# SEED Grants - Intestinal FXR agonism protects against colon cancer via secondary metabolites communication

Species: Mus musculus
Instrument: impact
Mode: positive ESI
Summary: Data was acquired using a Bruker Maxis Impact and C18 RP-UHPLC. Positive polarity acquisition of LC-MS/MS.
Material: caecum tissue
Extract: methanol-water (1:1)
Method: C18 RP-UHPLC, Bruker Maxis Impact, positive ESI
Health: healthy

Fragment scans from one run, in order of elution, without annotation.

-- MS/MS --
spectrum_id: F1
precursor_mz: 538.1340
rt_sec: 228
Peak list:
[107.0775,6]
[129.1011,8]
[213.1214,17]
[284.1586,7]
[327.1540,6]
[331.2540,7]
[337.1110,5]
[337.2568,6]
[341.2462,5]
[346.0424,5]
[348.0849,51]
[349.1054,9]
[349.1977,5]
[374.0654,56]
[375.0733,18]
[375.1228,5]
[392.0716,46]
[393.0834,9]
[442.3634,5]
[483.3656,10]
[502.7792,5]
[538.1364,100]

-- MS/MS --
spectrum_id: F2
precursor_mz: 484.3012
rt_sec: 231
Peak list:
[95.0594,7]
[110.0707,16]
[136.0775,9]
[139.1091,8]
[156.0777,15]
[175.1216,8]
[195.1173,9]
[225.1270,11]
[231.0603,8]
[247.1443,7]
[271.2026,7]
[285.1943,7]
[359.1616,8]
[404.1848,9]
[411.2018,12]
[420.2826,11]
[422.2875,11]
[438.2984,42]
[466.2885,30]
[467.3112,9]
[477.1594,10]
[484.3014,100]

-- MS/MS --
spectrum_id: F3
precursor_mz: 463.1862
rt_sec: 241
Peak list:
[120.0795,4]
[161.1052,3]
[177.1248,3]
[193.0978,5]
[205.0953,5]
[207.1121,6]
[209.1280,4]
[259.0655,3]
[297.1584,3]
[342.1597,10]
[348.0840,29]
[349.0893,7]
[374.0665,100]
[375.0671,18]
[376.0735,3]
[392.0702,8]
[392.2173,3]
[393.0740,6]
[445.2499,4]
[461.2464,6]
[463.1844,11]

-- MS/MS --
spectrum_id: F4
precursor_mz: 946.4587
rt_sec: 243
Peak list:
[129.0713,8]
[168.0869,8]
[215.1079,12]
[215.1388,100]
[216.1389,22]
[298.1409,8]
[314.1512,10]
[316.1516,9]
[332.1866,8]
[373.1913,10]
[411.2361,8]
[450.2412,10]
[470.2490,14]
[530.2462,8]
[533.2783,9]
[605.2946,9]
[605.4681,8]
[644.3066,19]
[743.3749,25]
[744.3761,12]
[917.4117,10]
[934.4068,10]

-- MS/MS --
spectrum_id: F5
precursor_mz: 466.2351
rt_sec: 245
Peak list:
[110.0702,15]
[130.0672,11]
[135.0796,12]
[146.0950,16]
[156.0770,16]
[193.0954,45]
[205.0957,29]
[207.1118,23]
[233.0886,17]
[251.1006,23]
[295.1483,11]
[297.1597,32]
[302.1649,11]
[341.1475,12]
[342.1591,100]
[343.1667,12]
[390.0426,81]
[391.0445,27]
[392.0447,11]
[406.2745,12]
[420.2811,28]
[463.1823,14]

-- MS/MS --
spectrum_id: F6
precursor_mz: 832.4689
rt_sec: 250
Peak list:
[120.0813,12]
[136.0719,19]
[169.1336,31]
[197.1306,59]
[223.1065,63]
[246.1776,10]
[251.1038,100]
[252.1019,18]
[270.1065,12]
[310.2136,43]
[311.2266,11]
[364.1900,25]
[418.2262,11]
[439.1737,11]
[461.2384,17]
[532.3096,11]
[560.3021,21]
[633.2807,10]
[650.8762,47]
[651.3817,31]
[651.8779,12]
[673.3882,14]

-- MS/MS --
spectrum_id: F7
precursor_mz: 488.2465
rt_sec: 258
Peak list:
[105.0687,3]
[126.0367,8]
[127.0408,3]
[172.0417,26]
[173.0418,2]
[183.1168,3]
[184.0430,3]
[198.0554,3]
[210.1403,5]
[211.1473,3]
[233.1534,5]
[234.1579,2]
[237.0783,8]
[238.0904,2]
[274.0897,3]
[311.1998,21]
[312.2021,2]
[455.2102,3]
[470.2376,14]
[471.2328,7]
[472.2307,3]
[488.2462,100]

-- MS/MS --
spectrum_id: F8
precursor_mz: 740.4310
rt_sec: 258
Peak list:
[143.1157,38]
[171.1111,54]
[172.1169,13]
[180.1017,20]
[185.1644,16]
[213.1601,17]
[216.1036,22]
[219.1131,21]
[242.1531,13]
[258.1471,26]
[270.1824,100]
[271.1966,14]
[275.1704,18]
[277.1574,13]
[309.1080,26]
[323.1794,14]
[355.2763,18]
[383.2655,39]
[454.2924,15]
[551.3123,14]
[662.3436,13]
[738.3591,14]

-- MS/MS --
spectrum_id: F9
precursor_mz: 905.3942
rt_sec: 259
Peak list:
[116.0737,4]
[135.0072,4]
[208.0646,5]
[246.1065,4]
[353.2488,5]
[367.2419,4]
[390.0388,8]
[434.1943,4]
[440.2167,4]
[449.2337,4]
[475.1670,5]
[489.1206,5]
[544.3794,4]
[546.6645,4]
[559.0721,5]
[570.2859,4]
[590.3127,4]
[678.9734,4]
[682.3488,4]
[859.5509,4]
[903.3705,5]
[905.3948,100]

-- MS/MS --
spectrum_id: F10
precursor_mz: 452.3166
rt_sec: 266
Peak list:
[85.0660,5]
[109.0786,6]
[110.0702,31]
[125.0950,5]
[133.0984,5]
[147.1199,5]
[149.1329,5]
[156.0788,14]
[159.1209,6]
[175.1524,6]
[213.1294,5]
[269.1093,6]
[281.1509,5]
[337.2499,5]
[360.2238,4]
[398.2950,6]
[399.3082,5]
[406.3123,15]
[407.3040,6]
[416.3183,7]
[433.3039,6]
[452.3107,100]

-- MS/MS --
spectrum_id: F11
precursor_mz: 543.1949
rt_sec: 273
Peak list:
[145.1020,5]
[190.1179,4]
[371.2574,7]
[387.1928,4]
[409.2151,9]
[425.1760,5]
[427.2170,88]
[428.2189,30]
[443.1883,8]
[445.2270,100]
[446.2304,26]
[447.2284,5]
[463.2333,41]
[464.2415,14]
[507.1724,4]
[525.1834,83]
[526.1839,16]
[526.3482,4]
[527.1849,8]
[528.2836,4]
[541.3439,4]
[543.1934,68]

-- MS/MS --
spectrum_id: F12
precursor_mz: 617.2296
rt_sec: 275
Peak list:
[130.0854,15]
[132.0971,18]
[148.0120,15]
[246.9748,25]
[281.0795,14]
[290.0020,18]
[355.6755,15]
[393.9682,18]
[411.9867,20]
[427.2187,38]
[445.2334,47]
[447.2456,21]
[474.1876,15]
[477.9988,41]
[518.3617,23]
[525.1785,100]
[526.1786,17]
[540.0115,16]
[543.1957,68]
[544.1909,19]
[545.1939,16]
[558.0168,37]

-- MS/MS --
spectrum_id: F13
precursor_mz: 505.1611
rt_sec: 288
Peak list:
[116.0720,4]
[133.1010,3]
[137.0929,5]
[227.1389,3]
[319.2322,3]
[348.0898,4]
[355.2640,17]
[356.2639,10]
[373.2751,14]
[374.0660,100]
[374.2685,4]
[375.0690,25]
[471.3585,26]
[472.3631,8]
[489.3692,12]
[490.3716,4]
[505.1663,5]

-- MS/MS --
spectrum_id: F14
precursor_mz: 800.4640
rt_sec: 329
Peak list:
[409.1619,100]
[410.1661,37]
[411.1674,7]
[413.2657,21]
[414.2941,9]

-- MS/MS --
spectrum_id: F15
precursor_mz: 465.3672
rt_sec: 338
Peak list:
[111.0490,2]
[133.9717,2]
[135.0803,3]
[175.1103,3]
[181.1019,2]
[189.1299,2]
[199.0397,2]
[199.1497,2]
[225.0309,2]
[273.1206,3]
[295.1037,2]
[299.1365,3]
[348.0875,3]
[375.1362,4]
[429.2339,6]
[429.3527,3]
[431.2602,2]
[432.2520,2]
[447.3617,14]
[448.3641,3]
[449.2570,3]
[465.3683,100]

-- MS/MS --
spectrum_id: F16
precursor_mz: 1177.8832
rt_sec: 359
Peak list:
[339.2684,6]
[357.2787,100]
[358.2817,24]
[375.2891,15]
[376.2937,4]
[785.5905,9]
[786.5956,5]

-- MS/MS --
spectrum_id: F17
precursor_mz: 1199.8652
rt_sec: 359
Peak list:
[413.2658,15]
[414.2708,4]
[415.2815,100]
[416.2857,22]
[417.2878,4]
[433.2925,24]
[434.2955,7]
[807.5721,14]
[808.5757,7]

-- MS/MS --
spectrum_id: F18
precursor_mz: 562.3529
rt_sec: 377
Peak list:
[95.0858,2]
[105.0680,1]
[120.0889,1]
[166.0837,3]
[188.0679,6]
[189.0684,1]
[322.2605,1]
[339.2647,1]
[340.2729,1]
[395.2595,2]
[397.2662,10]
[398.2729,4]
[405.8592,1]
[415.2789,3]
[416.2875,1]
[504.3556,1]
[517.2850,1]
[544.3373,6]
[545.3426,2]
[560.3387,5]
[560.4228,1]
[562.3497,100]

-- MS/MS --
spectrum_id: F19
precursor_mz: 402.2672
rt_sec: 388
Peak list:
[109.1039,10]
[117.9604,7]
[149.0282,11]
[159.0769,7]
[166.0515,17]
[170.0024,5]
[190.9962,7]
[204.9860,5]
[238.1857,5]
[246.9231,6]
[271.9373,6]
[287.9509,6]
[290.2141,5]
[290.9236,7]
[292.2659,23]
[296.2953,94]
[297.2977,100]
[298.2971,9]
[338.2692,64]
[339.2787,10]
[373.9621,6]
[385.3546,6]

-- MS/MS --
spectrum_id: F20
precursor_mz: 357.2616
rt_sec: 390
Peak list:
[90.0595,6]
[101.9518,5]
[117.0675,5]
[117.9973,5]
[119.0499,13]
[121.0979,8]
[147.0762,5]
[198.1276,5]
[211.2055,7]
[227.0697,5]
[229.9197,7]
[258.2301,5]
[262.8733,5]
[269.2293,5]
[287.1600,5]
[298.1565,5]
[303.1480,5]
[313.2225,6]
[314.3845,6]
[317.9340,5]
[353.9542,5]
[357.2605,100]

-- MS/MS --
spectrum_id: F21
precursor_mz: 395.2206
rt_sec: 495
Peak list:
[116.9794,23]
[134.9953,19]
[140.9871,21]
[148.9638,23]
[153.0215,19]
[157.0145,20]
[158.9946,32]
[167.0361,21]
[170.9953,36]
[173.0124,36]
[174.9896,100]
[176.9870,28]
[177.0050,32]
[185.0114,49]
[187.0241,20]
[189.0064,100]
[190.0110,19]
[191.0191,20]
[195.0651,28]
[199.0264,31]
[205.0196,21]
[367.1982,21]

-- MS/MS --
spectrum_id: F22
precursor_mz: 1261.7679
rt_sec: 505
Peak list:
[126.0541,4]
[144.0656,6]
[186.0763,18]
[204.0873,52]
[205.0885,5]
[366.1388,100]
[367.1431,12]
[572.5279,5]

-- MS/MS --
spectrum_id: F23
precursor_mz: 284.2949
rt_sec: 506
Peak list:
[102.0927,19]
[111.0822,10]
[115.9653,10]
[133.9756,12]
[135.1146,10]
[135.9717,13]
[192.8800,11]
[194.8700,16]
[204.8622,12]
[208.8823,18]
[210.8854,19]
[212.8802,10]
[215.8895,18]
[220.8683,17]
[228.8940,28]
[235.8907,11]
[238.8776,10]
[246.9089,22]
[248.9070,16]
[251.9150,10]
[256.8926,38]
[284.2964,100]

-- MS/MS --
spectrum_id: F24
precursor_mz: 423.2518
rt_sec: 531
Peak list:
[116.9827,27]
[148.9626,24]
[157.0152,24]
[163.0256,22]
[167.0368,46]
[170.9949,44]
[174.9906,100]
[176.9909,33]
[176.9990,37]
[181.0520,28]
[185.0110,24]
[187.0263,22]
[189.0044,80]
[190.0080,34]
[191.0170,38]
[195.0672,29]
[199.0271,40]
[203.0246,34]
[205.0215,24]
[243.0881,29]
[359.2103,25]
[395.2284,24]

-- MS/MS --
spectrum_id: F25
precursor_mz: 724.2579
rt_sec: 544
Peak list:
[101.0708,4]
[667.1993,7]
[683.2335,100]
[684.2365,35]
[685.2316,47]
[686.2366,8]
[687.2455,3]

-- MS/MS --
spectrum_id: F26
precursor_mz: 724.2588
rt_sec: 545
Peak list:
[91.0537,4]
[415.1290,3]
[667.2114,3]
[668.2070,4]
[683.2331,100]
[684.2384,25]
[685.2339,39]
[686.2364,21]

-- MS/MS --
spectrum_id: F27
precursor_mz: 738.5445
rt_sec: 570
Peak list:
[147.1114,1]
[164.9210,3]
[184.8760,1]
[193.2012,2]
[205.0138,1]
[229.1603,1]
[283.2795,2]
[292.9777,1]
[309.3547,1]
[322.2429,1]
[374.9442,1]
[407.7282,1]
[463.2993,2]
[488.8161,2]
[504.4167,2]
[571.4356,2]
[571.4832,1]
[576.4961,2]
[652.4706,2]
[738.5516,100]

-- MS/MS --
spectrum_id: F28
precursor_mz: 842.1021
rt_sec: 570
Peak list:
[109.0605,18]
[117.0932,24]
[186.1221,19]
[233.1738,85]
[255.2119,17]
[331.2108,20]
[389.2550,86]
[425.3107,23]
[431.7920,18]
[447.2966,22]
[448.2959,23]
[505.3311,65]
[506.3436,19]
[563.3818,59]
[564.3871,45]
[621.4384,42]
[622.4235,21]
[679.4551,100]
[737.5017,48]
[738.4977,30]
[738.5833,18]
[795.5515,21]

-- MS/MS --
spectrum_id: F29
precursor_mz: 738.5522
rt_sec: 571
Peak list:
[106.0875,5]
[164.9230,13]
[233.9460,3]
[242.1646,3]
[280.1674,4]
[282.8253,3]
[303.8277,3]
[358.2500,4]
[368.2692,3]
[421.2517,6]
[484.3191,4]
[539.4391,3]
[554.5306,3]
[571.4330,3]
[587.5159,3]
[650.1756,3]
[661.1525,3]
[699.2147,9]
[700.2099,3]
[707.4525,3]
[716.9891,3]
[738.5505,100]

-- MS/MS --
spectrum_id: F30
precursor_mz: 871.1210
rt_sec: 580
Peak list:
[117.0893,43]
[157.0994,23]
[157.1223,41]
[164.9189,25]
[175.1307,48]
[215.1659,46]
[233.1754,34]
[313.2015,31]
[389.2494,82]
[425.3119,26]
[447.2955,43]
[448.3219,22]
[505.3384,59]
[563.3741,50]
[599.4625,27]
[621.4206,51]
[677.4462,24]
[679.4634,100]
[737.4885,49]
[738.4921,24]
[795.5386,45]
[853.5883,43]

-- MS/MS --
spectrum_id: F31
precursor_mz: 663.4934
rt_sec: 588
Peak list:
[128.0320,2]
[282.8198,1]
[294.2444,2]
[329.2450,2]
[334.2422,5]
[359.2696,2]
[403.2608,2]
[421.2669,15]
[422.2708,3]
[530.4600,2]
[558.4445,2]
[576.4623,16]
[577.4605,7]
[578.4641,2]
[594.5081,6]
[595.5073,3]
[601.4990,3]
[645.4815,4]
[646.4913,2]
[661.4943,3]
[661.5362,2]
[663.4954,100]

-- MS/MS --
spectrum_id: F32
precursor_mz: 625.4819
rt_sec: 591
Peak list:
[475.9926,4]
[477.9903,6]
[478.9893,3]
[540.0066,17]
[541.0080,5]
[622.0311,100]
[623.0317,44]
[625.4800,8]

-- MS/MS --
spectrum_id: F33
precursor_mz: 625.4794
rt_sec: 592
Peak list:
[331.9548,4]
[393.9695,5]
[413.9722,3]
[414.9658,3]
[455.9862,4]
[475.9947,3]
[477.9957,5]
[540.0063,18]
[541.0120,8]
[558.0213,5]
[622.0310,100]
[623.0328,58]
[625.4780,10]

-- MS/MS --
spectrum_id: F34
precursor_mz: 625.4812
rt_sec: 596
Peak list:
[330.2170,4]
[351.9618,3]
[447.2968,6]
[455.9891,3]
[475.9967,5]
[477.9952,7]
[505.3425,3]
[540.0079,10]
[541.0133,5]
[558.0204,5]
[563.3845,5]
[622.0308,100]
[623.0313,46]
[625.4796,15]

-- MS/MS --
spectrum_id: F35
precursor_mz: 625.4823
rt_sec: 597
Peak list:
[330.2158,4]
[332.2336,6]
[393.9731,4]
[475.9893,3]
[477.9899,4]
[540.0093,9]
[558.0176,3]
[621.4194,4]
[622.0297,100]
[623.0353,38]
[625.4821,14]

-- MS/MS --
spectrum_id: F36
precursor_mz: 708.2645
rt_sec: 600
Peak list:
[299.0270,5]
[317.0424,3]
[333.0697,6]
[433.1136,4]
[651.2033,9]
[652.2065,4]
[653.2070,7]
[667.2401,100]
[667.7386,4]
[668.2377,41]
[668.7299,5]
[669.2343,55]
[670.2327,13]
[671.2280,5]
[685.2513,10]
[686.2518,4]
[687.2731,3]
[708.2629,4]

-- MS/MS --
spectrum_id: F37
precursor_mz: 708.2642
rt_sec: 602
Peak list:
[279.1127,3]
[299.0230,3]
[317.0389,4]
[385.0792,3]
[433.1225,3]
[651.2069,12]
[652.2172,4]
[653.2046,6]
[667.2399,100]
[668.2403,46]
[668.7384,6]
[669.2336,52]
[670.2402,16]
[671.2237,8]
[685.2470,10]
[708.2594,4]

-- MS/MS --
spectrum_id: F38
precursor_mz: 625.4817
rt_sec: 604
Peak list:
[233.1507,3]
[332.2296,3]
[393.9713,7]
[415.9738,3]
[475.9836,3]
[477.9935,8]
[478.9901,4]
[540.0067,16]
[541.0084,5]
[558.0153,3]
[622.0312,100]
[623.0333,43]
[625.4796,27]

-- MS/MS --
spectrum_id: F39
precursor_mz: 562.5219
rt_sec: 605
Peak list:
[107.0892,4]
[252.2665,13]
[253.2680,3]
[262.2540,15]
[263.2544,3]
[264.2687,100]
[265.2732,25]
[282.2791,19]
[544.5068,3]

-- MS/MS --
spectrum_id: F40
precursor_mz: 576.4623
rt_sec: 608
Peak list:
[182.0219,3]
[221.2282,3]
[238.9042,4]
[238.9503,4]
[243.0531,4]
[272.9415,6]
[283.2917,3]
[284.8164,6]
[292.1225,3]
[295.2876,3]
[296.2760,4]
[315.1904,4]
[334.2342,11]
[335.2246,3]
[341.1614,3]
[364.1684,3]
[576.4612,100]

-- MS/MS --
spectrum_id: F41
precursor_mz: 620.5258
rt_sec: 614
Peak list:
[140.0682,7]
[287.9485,8]
[289.9450,8]
[290.9212,10]
[291.9348,6]
[331.9529,15]
[332.9531,8]
[351.9661,13]
[353.9510,6]
[391.9691,7]
[393.9728,17]
[395.9711,12]
[413.9743,11]
[415.9740,9]
[455.9907,35]
[457.9793,14]
[476.0006,22]
[477.9890,37]
[540.0046,100]
[541.0014,14]
[558.0206,30]
[559.0220,10]

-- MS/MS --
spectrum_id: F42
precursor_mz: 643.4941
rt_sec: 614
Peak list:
[122.1091,5]
[138.0518,5]
[140.0739,9]
[151.0376,7]
[166.0941,5]
[173.1184,6]
[176.0609,5]
[180.1480,5]
[209.1359,5]
[233.0725,5]
[248.1392,13]
[253.1966,6]
[279.2320,5]
[302.8250,5]
[311.1434,5]
[333.2357,16]
[346.2141,5]
[347.2199,15]
[358.9019,5]
[438.3004,5]
[587.5394,6]
[643.4935,100]

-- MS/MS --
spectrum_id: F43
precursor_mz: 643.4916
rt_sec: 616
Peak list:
[83.0881,5]
[126.0938,3]
[153.1229,4]
[165.0581,5]
[209.1145,6]
[210.1163,4]
[223.1360,3]
[320.2678,4]
[325.3442,4]
[333.2419,8]
[345.1973,4]
[347.2209,14]
[349.2344,11]
[373.2701,4]
[423.0224,4]
[458.3580,7]
[489.9836,4]
[505.3951,5]
[520.2598,3]
[563.3922,3]
[641.5190,8]
[643.4894,100]

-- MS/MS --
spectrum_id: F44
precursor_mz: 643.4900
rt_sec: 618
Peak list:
[81.0699,5]
[107.0926,5]
[141.1294,4]
[181.1457,4]
[184.9004,9]
[209.1149,6]
[216.1042,4]
[220.2149,5]
[226.9496,4]
[245.2233,4]
[266.2447,4]
[276.1287,4]
[279.2353,5]
[279.9916,4]
[333.2405,9]
[347.2147,7]
[349.2365,12]
[366.8376,4]
[403.2559,4]
[528.4182,4]
[640.9352,4]
[643.4933,100]

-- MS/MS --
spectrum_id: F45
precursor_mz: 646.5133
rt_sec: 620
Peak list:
[140.0645,7]
[158.9711,8]
[198.0254,7]
[258.0984,7]
[269.1128,6]
[276.0007,8]
[284.8118,15]
[314.0971,7]
[318.2102,7]
[347.2244,18]
[349.2414,7]
[354.2129,6]
[479.0967,7]
[481.2479,7]
[616.3969,6]
[643.4871,24]
[644.4986,26]
[646.5107,100]

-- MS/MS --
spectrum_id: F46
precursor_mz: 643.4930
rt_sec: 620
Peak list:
[148.0498,14]
[158.9606,14]
[162.0636,18]
[171.1167,14]
[175.0389,14]
[176.0630,14]
[176.9739,15]
[190.9044,27]
[192.1439,12]
[203.1324,13]
[279.2330,13]
[285.8193,14]
[305.2427,13]
[308.9797,13]
[347.2225,26]
[349.2342,22]
[363.2115,13]
[381.0187,12]
[432.3633,13]
[479.3331,13]
[607.5285,15]
[643.4897,100]

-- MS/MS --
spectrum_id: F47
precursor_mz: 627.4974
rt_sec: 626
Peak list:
[82.9486,7]
[97.1057,6]
[118.0360,6]
[161.0191,5]
[163.0014,5]
[184.8917,5]
[202.0331,6]
[203.0980,6]
[236.9092,5]
[253.2719,5]
[265.9547,5]
[268.8159,5]
[272.1020,7]
[331.2162,7]
[332.2466,6]
[333.2223,6]
[419.3850,6]
[590.5477,6]
[624.0242,10]
[625.0540,8]
[625.4859,12]
[627.4978,100]

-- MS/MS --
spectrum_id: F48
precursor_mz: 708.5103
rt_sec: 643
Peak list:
[115.0731,4]
[129.9915,4]
[186.1284,4]
[268.8227,4]
[372.9539,5]
[439.2065,19]
[495.2672,100]
[496.2694,34]
[497.2606,7]
[551.3307,94]
[552.3330,43]
[553.3285,11]
[607.3939,95]
[608.3973,38]
[609.3958,8]
[663.4528,58]
[664.4599,23]
[665.4635,8]
[691.9637,3]
[706.1499,18]
[706.4814,27]
[706.8187,18]

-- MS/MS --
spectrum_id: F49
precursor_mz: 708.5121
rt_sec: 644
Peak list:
[439.2050,11]
[495.2672,92]
[496.2711,26]
[497.2736,6]
[551.3293,100]
[552.3311,31]
[553.3379,8]
[607.3911,90]
[608.3947,39]
[609.3947,5]
[663.4526,70]
[664.4570,30]
[665.4592,7]
[706.1451,4]
[706.4867,5]
[706.8252,4]

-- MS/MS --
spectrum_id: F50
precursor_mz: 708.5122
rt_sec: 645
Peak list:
[439.2022,19]
[440.2064,5]
[495.2672,92]
[496.2715,27]
[497.2732,6]
[551.3293,100]
[552.3348,32]
[553.3369,7]
[607.3935,71]
[608.3933,25]
[609.3959,8]
[663.4570,40]
[664.4567,23]
[665.4517,5]
[706.1510,3]

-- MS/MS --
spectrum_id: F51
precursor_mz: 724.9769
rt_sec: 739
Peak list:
[582.0121,7]
[602.0186,5]
[637.9526,4]
[681.9565,7]
[683.9551,26]
[685.9526,7]
[701.9592,100]
[702.9686,15]
[703.9585,43]
[704.9700,4]
[711.9545,12]
[713.9515,6]
[724.9799,4]

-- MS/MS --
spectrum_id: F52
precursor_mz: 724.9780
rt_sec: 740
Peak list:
[582.0129,14]
[602.0265,6]
[681.9534,14]
[683.9496,25]
[684.9519,5]
[685.9574,6]
[701.9595,100]
[702.9670,13]
[703.9630,36]
[711.9536,16]
[712.9615,5]
[713.9581,5]
[724.9797,3]

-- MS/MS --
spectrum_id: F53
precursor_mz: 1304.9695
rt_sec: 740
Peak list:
[683.9523,17]
[684.9523,3]
[685.9496,7]
[701.9619,100]
[702.9642,19]
[703.9624,38]
[704.9579,4]
[711.9550,12]
[713.9545,5]
[1304.9701,20]

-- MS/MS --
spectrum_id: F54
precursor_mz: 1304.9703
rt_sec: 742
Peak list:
[683.9512,15]
[684.9559,3]
[685.9479,7]
[701.9601,100]
[702.9638,14]
[703.9605,42]
[704.9606,6]
[711.9583,12]
[713.9628,4]
[1304.9617,17]
